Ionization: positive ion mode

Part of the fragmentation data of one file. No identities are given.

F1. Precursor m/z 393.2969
- Strong: 194.1169	393.2962
- Medium: 69.9653	69.9711	195.1218
- Weak: 68.8987	81.0694	89.9497	97.1310	195.1042	222.8811	236.7749	275.1469	290.8056	297.9812	378.9067

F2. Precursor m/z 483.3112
- Strong: 159.0090	194.1172
- Medium: 89.0595	195.1041
- Weak: 69.9532	149.1528	422.4060	449.9254

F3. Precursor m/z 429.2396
- Strong: 194.1174	195.1217	311.2949
- Weak: 54.9797	57.0703	70.9054	71.0855	73.0285	125.8993	176.0296	196.1695	212.0536	250.0867	308.0281	309.7386	321.6913	329.6799	329.7188

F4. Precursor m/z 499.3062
- Strong: 69.9706	194.1172
- Medium: 195.0697	195.1044	499.3026

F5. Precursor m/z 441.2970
- Strong: 441.2970
- Medium: 194.1172
- Weak: 65.9273	72.9376	73.0285	107.8568	135.0428	159.1696	161.9111	195.1046	195.1216	315.1558	342.8595	345.2762	388.7310

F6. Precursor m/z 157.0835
- Strong: 57.0702	102.0915
- Weak: 69.9545	69.9641	157.0839

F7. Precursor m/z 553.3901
- Strong: 68.9618	313.1807
- Medium: 194.1178	195.1215
- Weak: 62.9077	64.0574	69.9733	138.0147	195.0717	195.1045	319.8911	361.3017

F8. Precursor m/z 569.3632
- Strong: 194.1176
- Medium: 89.0599	133.0852	147.9438	194.1341	195.0696

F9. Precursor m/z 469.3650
- Strong: 69.9674	194.1168	195.1223
- Medium: 89.0599	195.1045	329.1725
- Weak: 196.0904	216.9729	245.0012	322.9765	324.6556	464.1404

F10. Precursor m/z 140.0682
- Strong: 57.9351	116.9718
- Medium: 55.9457	74.0964	140.0682
- Weak: 54.9472	69.9641	70.9418	96.9716	98.9612	111.9681	112.9666	117.9454	135.9560

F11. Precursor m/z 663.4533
- Strong: 57.0702	327.0777	439.2028	495.2658
- Medium: 91.0542	251.0463	383.1404	551.3316
- Weak: 95.0491	105.0699	147.1171	152.0621	153.0697	194.1173	195.1223	233.0362	440.2090

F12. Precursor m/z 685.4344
- Strong: 685.4337
- Weak: 51.9630	69.9442	94.9363	95.0495	147.1181	194.1171	195.1043	227.7801	317.2071	477.6858	632.5434

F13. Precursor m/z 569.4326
- Strong: 89.0597	194.1177	195.1223
- Weak: 50.9356	60.0060	69.9570	69.9665	124.1391	133.1624	198.1938	220.2362	261.9837	329.7591	329.8339	329.9407	363.2608	379.4379	437.8858

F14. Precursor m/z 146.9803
- Strong: 64.9273	106.9044	123.9642
- Weak: 69.9573

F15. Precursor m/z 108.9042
- Strong: 67.9349	108.9040
- Medium: 71.7788	88.5952

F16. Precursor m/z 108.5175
- Strong: 67.9350
- Weak: 67.0543	74.8775	86.0629

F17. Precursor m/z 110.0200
- Strong: 69.9091
- Medium: 50.0960	55.9129	65.1702	103.4933

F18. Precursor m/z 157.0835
- Strong: 57.0701	102.0913
- Medium: 157.0834
- Weak: 69.9501	69.9581

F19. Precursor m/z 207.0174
- Strong: 115.9640	116.9719	194.1177
- Medium: 133.9746	195.1225
- Weak: 68.0496	69.0528	69.9233	69.9471	69.9566	115.0581	195.1048

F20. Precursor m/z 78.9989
- Strong: 57.9351	74.9377
- Medium: 53.0390	57.7722	62.0891	62.0984	67.8972	68.6064	69.8996	71.3699	71.3786	72.5186

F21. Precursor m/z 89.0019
- Strong: 72.9372	87.0040
- Medium: 55.9346	74.9976
- Weak: 57.9350	71.9403	72.0444	72.0807	77.9988	84.0029

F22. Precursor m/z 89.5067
- Strong: 57.9352	72.9373	87.0041	88.0043
- Medium: 77.9989
- Weak: 55.9347	68.9547	72.0809	74.9379	84.9458

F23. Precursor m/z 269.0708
- Strong: 195.9118	195.9970
- Medium: 135.0163	194.1176	195.0874	269.0710
- Weak: 84.0850	104.1174	130.9988	132.8771	193.9900	194.1622	194.9409	210.9868

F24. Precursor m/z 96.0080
- Strong: 55.9347
- Weak: 62.0890	68.0133	78.9499	79.0418	96.0081

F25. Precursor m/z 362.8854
- Strong: 90.9765	158.9638

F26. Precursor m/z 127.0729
- Strong: 80.9452	116.9664
- Medium: 98.9559
- Weak: 69.9260	69.9524

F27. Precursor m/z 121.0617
- Strong: 80.9452	94.0732	116.9664
- Medium: 98.9557
- Weak: 79.9490	93.0666	115.9700

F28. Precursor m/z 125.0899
- Strong: 98.0679	114.9709
- Medium: 78.9496	79.9488	108.0634	115.9701	125.0892
- Weak: 70.0320	97.0615	97.0948	97.9592	106.0730	107.0571

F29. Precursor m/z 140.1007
- Strong: 80.9453	94.0733	116.9661	140.1011
- Medium: 93.0669	95.0791	98.9558	121.0619	122.0679
- Weak: 70.0877	123.0740

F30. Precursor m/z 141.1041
- Strong: 113.9637
- Medium: 56.9426	72.9371	95.0763	97.9688	118.9633	123.0712	131.9743	141.1046
- Weak: 69.8799	81.0698	82.9417	90.9477	94.0694	96.0825	116.9659	117.9663	122.0657

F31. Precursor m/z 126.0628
- Strong: 99.0745
- Medium: 80.9453	98.0683	116.9665
- Weak: 70.0741	98.9557	108.0638	109.0701

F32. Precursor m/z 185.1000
- Strong: 127.0691	140.1008
- Medium: 94.0730	122.0679	150.0629	169.0799
- Weak: 93.0668	95.0793	99.0742	121.0616	123.0742	126.0626	139.0947	151.0689	168.0734

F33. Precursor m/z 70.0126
- Strong: 56.9650	67.5099
- Medium: 58.5048

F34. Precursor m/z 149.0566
- Strong: 80.9450	116.9660	122.0678	139.9819
- Medium: 94.0726	98.9555	121.0280	121.0619	144.9608
- Weak: 65.0388	79.9488	93.0668	105.9625	106.0728	115.9698	121.0388	138.9853	149.0569

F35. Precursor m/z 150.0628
- Strong: 80.9452	116.9663	122.0681	123.0744	139.9823
- Medium: 98.9557	144.9612	150.0632
- Weak: 94.0732	95.0797	105.9631	106.0731	126.9509

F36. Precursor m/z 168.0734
- Strong: 127.0689
- Medium: 99.0741	122.0678
- Weak: 94.0731	98.0678	116.9660	121.0615	123.0741	126.0627	150.0627	151.0690

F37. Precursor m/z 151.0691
- Strong: 123.0745	151.0690
- Medium: 81.9450	95.0800	117.9662	118.9632
- Weak: 63.9428	64.9425	65.9394	67.0515	68.0577	80.9453	82.9420	107.0793	107.9599	116.9662	140.9824	141.9790

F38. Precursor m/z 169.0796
- Strong: 127.0692
- Medium: 99.0743	116.9662	122.0680	144.9613	150.0631
- Weak: 80.9452	98.9558	121.0615	123.0742	125.0898	151.0691	169.0796

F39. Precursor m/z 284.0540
- Strong: 70.0487	194.1179	195.0885	195.9125	195.9974
- Medium: 140.1009	195.0284	195.1037	213.9227	222.0538	274.8821	284.0545
- Weak: 188.9642	196.1699	277.1138

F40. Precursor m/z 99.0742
- Strong: 57.9352	80.9452	99.0744
- Weak: 55.0547	58.0655	58.9430	63.9426	69.8928	75.9456	81.0699	83.0855

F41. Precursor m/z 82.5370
- Strong: 55.0546	71.0291
- Medium: 80.0341
- Weak: 56.9650

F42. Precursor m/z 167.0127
- Strong: 56.9651	70.0921	84.9595	141.0219	159.0320
- Medium: 68.0857	80.9453	102.9457	105.9631	139.0060	139.9814

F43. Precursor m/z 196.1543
- Strong: 55.9346	58.0653	59.0731	196.1532
- Medium: 80.9449	116.9662	190.9844	192.9639	194.1173
- Weak: 130.9820	134.8808	140.8436	168.9245	169.9331

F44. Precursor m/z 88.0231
- Strong: 60.9578
- Weak: 59.9611	68.9520	75.9448

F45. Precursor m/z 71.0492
- Strong: 55.0545	57.0576
- Medium: 71.0492
- Weak: 53.0389	55.9347	59.9305

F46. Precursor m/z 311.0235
- Strong: 69.9285	194.1180	195.9963
- Medium: 168.9977	194.9769	203.8843	212.9868	213.9234	233.8928
- Weak: 64.9336	195.9124	221.8944	225.0054	250.2983	257.8925

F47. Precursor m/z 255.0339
- Strong: 98.9845	116.9666	168.9977	170.9769	194.1181	195.9971
- Medium: 80.9453	98.9558	114.0664
- Weak: 61.9774	113.9954	134.9126	194.9410	194.9770	194.9964	196.1702	213.9248

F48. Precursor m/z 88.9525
- Strong: 60.9578	88.9525
- Medium: 68.9521
- Weak: 75.9447

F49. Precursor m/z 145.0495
- Strong: 55.9347	56.9426	72.9372	90.9478
- Medium: 71.9292	74.9528	118.9424	118.9675	136.9531
- Weak: 69.9581	71.0939	85.0285	108.9581	121.9661	125.9611

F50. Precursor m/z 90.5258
- Strong: 56.9650	65.0387	70.0363
- Medium: 88.0039
- Weak: 70.9402

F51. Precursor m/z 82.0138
- Strong: 55.0545	71.0291
- Medium: 56.9650	80.0341	82.0136
- Weak: 62.0241	67.8986

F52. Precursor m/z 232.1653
- Strong: 194.1172
- Medium: 194.9079	222.9028
- Weak: 84.0811	127.0362	140.8374	184.9552	192.8271	195.0864	195.9957	197.2484

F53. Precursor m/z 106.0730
- Strong: 97.0616	98.0680	106.0729
- Medium: 79.0510	80.0574	99.0742
- Weak: 51.0234	52.0296	55.0515	56.0577	81.0637	96.0554

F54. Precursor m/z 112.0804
- Strong: 71.9293
- Medium: 71.9402	80.0606	81.0671	82.0730	83.0795	84.0856
- Weak: 69.9994	70.9417	72.9371	89.9398	90.9475	98.0678	99.0740	108.0635	109.0695	112.0804

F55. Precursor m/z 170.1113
- Strong: 125.1121
- Medium: 124.1058
- Weak: 135.0742

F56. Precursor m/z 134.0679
- Strong: 107.0793
- Medium: 106.0730
- Weak: 86.0965	97.0618	98.0680	107.0579	108.0635

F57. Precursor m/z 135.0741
- Strong: 107.0793	108.0856
- Weak: 70.0437	98.0677	108.0633	109.0107

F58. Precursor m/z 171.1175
- Strong: 125.1119
- Medium: 106.0729	124.1057
- Weak: 105.0666	107.0792	126.1155	171.1173

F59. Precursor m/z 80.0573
- Strong: 51.0234	53.0358	63.9425
- Medium: 52.0297	69.9680
- Weak: 50.0156	59.9304	62.9462	76.9331

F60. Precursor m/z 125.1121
- Strong: 106.0729	107.0792	125.1119
- Weak: 79.0510	80.0573	93.0667	94.0730	95.0793	96.0553	97.0615	97.0949	98.0679	98.1012	105.0666	107.0572	108.0634	108.0855	109.0699
